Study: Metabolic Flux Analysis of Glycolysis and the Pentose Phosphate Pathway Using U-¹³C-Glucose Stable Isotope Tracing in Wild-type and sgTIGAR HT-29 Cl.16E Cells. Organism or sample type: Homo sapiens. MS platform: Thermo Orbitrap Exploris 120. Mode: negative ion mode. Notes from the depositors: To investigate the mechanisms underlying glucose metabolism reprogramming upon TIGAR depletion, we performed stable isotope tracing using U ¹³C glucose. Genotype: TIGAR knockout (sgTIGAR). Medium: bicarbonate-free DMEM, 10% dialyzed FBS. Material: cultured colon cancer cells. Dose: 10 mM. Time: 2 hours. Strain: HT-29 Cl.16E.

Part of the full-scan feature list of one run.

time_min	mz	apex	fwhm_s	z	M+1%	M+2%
5.36	532.0933	3.2e5	2	-	-	-
5.36	184.9709	3.1e5	3	-	-	-
5.36	377.0255	3.0e5	2	-	-	-
5.36	550.0619	2.9e5	2	-	-	-
5.36	92.0345	2.8e5	4	-	-	-
5.36	188.0020	2.0e5	2	-	-	-
5.36	186.9777	1.7e5	2	-	-	-
5.37	203.0866	1.9e6	4	-	-	-
5.37	136.0431	8.0e5	1	-	-	-
5.37	341.0762	6.5e5	2	1	33	-
5.37	442.0732	6.3e5	2	-	-	-
5.37	330.0766	3.7e5	2	-	-	-
5.37	353.0369	3.7e5	2	-	-	-
5.37	355.0433	2.8e5	2	-	-	-
5.37	101.0244	2.5e5	4	-	-	-
5.37	287.9867	2.5e5	2	-	-	-
5.37	277.9974	1.8e5	2	-	-	-
5.37	464.0551	4.5e5	1	-	-	-
5.37	199.0555	2.6e5	5	-	-	-
5.37	239.0773	2.3e5	1	-	-	-
5.37	808.1186	2.2e5	3	-	-	-
5.37	345.0291	1.1e6	2	-	-	-
5.37	304.0755	1.0e6	2	-	-	-
5.37	305.0788	7.1e5	2	-	-	-
5.37	347.0359	5.5e5	2	-	-	-
5.37	514.0642	3.2e5	1	-	-	-
5.37	306.0821	2.9e5	2	-	-	-
5.37	403.5556	2.9e5	3	-	-	-
5.37	361.0032	2.1e5	1	-	-	-
5.37	466.0608	2.1e5	2	-	-	-
5.37	119.0169	1.8e5	2	-	-	-
5.38	323.0473	1.4e6	2	1	18	-
5.38	218.0670	7.2e5	2	-	-	-
5.38	325.0540	6.8e5	2	1	36	-
5.38	78.9590	4.7e5	4	-	-	-
5.38	372.9634	4.5e5	2	-	-	-
5.38	204.0514	3.9e5	3	-	-	-
5.38	450.0394	3.7e5	1	-	-	-
5.38	327.0607	2.6e5	2	-	-	-
5.38	502.0555	2.5e5	1	-	-	-
5.38	810.1248	2.3e5	4	-	-	-
5.38	195.0331	9.3e5	3	-	-	-
5.38	113.0155	6.9e5	5	-	-	-
5.38	195.0510	6.7e5	2	-	-	-
5.38	133.0274	6.4e5	2	-	-	-
5.38	428.0575	5.7e5	2	-	-	-
5.38	117.0298	5.5e5	2	-	-	-
5.38	73.0206	5.1e5	2	-	-	-
5.38	404.5590	5.1e5	3	-	-	-
5.38	221.0770	4.1e5	3	-	-	-
5.38	87.0087	3.7e5	4	-	-	-
5.38	500.0485	3.3e5	2	-	-	-
5.38	84.9387	3.0e5	3	-	-	-
5.38	174.9884	2.7e5	4	-	-	-
5.38	348.0392	2.6e5	1	-	-	-
5.38	430.0639	2.0e5	1	-	-	-
5.38	641.0905	1.9e5	62	-	-	-
5.39	118.0138	1.6e6	2	-	-	-
5.39	291.0632	1.3e6	2	-	-	-
5.39	116.0265	9.9e5	2	-	-	-
5.39	72.0172	6.7e5	2	-	-	-
5.39	72.0091	5.0e5	2	-	-	-
5.39	74.0239	2.8e5	2	-	-	-
5.39	214.0208	2.1e5	4	-	-	-
5.39	158.9391	2.0e5	7	-	-	-
5.39	189.0041	2.0e5	4	-	-	-
5.39	248.9689	1.9e5	2	-	-	-
5.39	196.0365	8.7e5	4	-	-	-
5.39	112.0122	7.0e5	5	-	-	-
5.39	292.0665	6.0e5	3	-	-	-
5.39	312.0418	5.5e5	2	-	-	-
5.39	119.0171	3.4e5	2	-	-	-
5.39	313.0451	3.3e5	2	-	-	-
5.39	154.9987	3.2e5	2	-	-	-
5.39	70.0299	2.6e5	2	-	-	-
5.39	325.0057	2.2e5	2	-	-	-
5.39	259.0129	2.0e5	5	-	-	-
5.39	321.9853	2.0e5	1	-	-	-
5.39	298.1296	1.8e5	2	-	-	-
5.39	490.0464	1.8e5	2	-	-	-
5.39	502.0071	1.7e5	1	-	-	-
5.40	331.0136	1.9e6	3	1	17	-
5.40	141.0169	1.5e6	1	-	-	-
5.40	333.0204	1.1e6	2	-	-	-
5.40	334.0237	5.2e5	3	-	-	-
5.40	346.9874	3.9e5	3	-	-	-
5.40	335.0271	2.9e5	3	-	-	-
5.40	663.0344	2.7e5	2	1	33	-
5.40	348.9941	2.3e5	2	-	-	-
5.40	284.0541	2.0e5	2	-	-	-
5.40	444.0768	1.8e5	3	-	-	-
5.40	115.9207	9.6e5	3	-	-	-
5.40	265.0331	6.2e5	3	-	-	-
5.40	488.0396	4.4e5	2	-	-	-
5.40	489.0430	3.2e5	2	-	-	-
5.40	643.0597	2.7e5	2	-	-	-
5.40	293.0699	2.7e5	3	-	-	-
5.40	665.0415	2.4e5	2	-	-	-
5.40	666.0446	2.2e5	2	-	-	-
5.40	641.0529	2.2e5	2	-	-	-
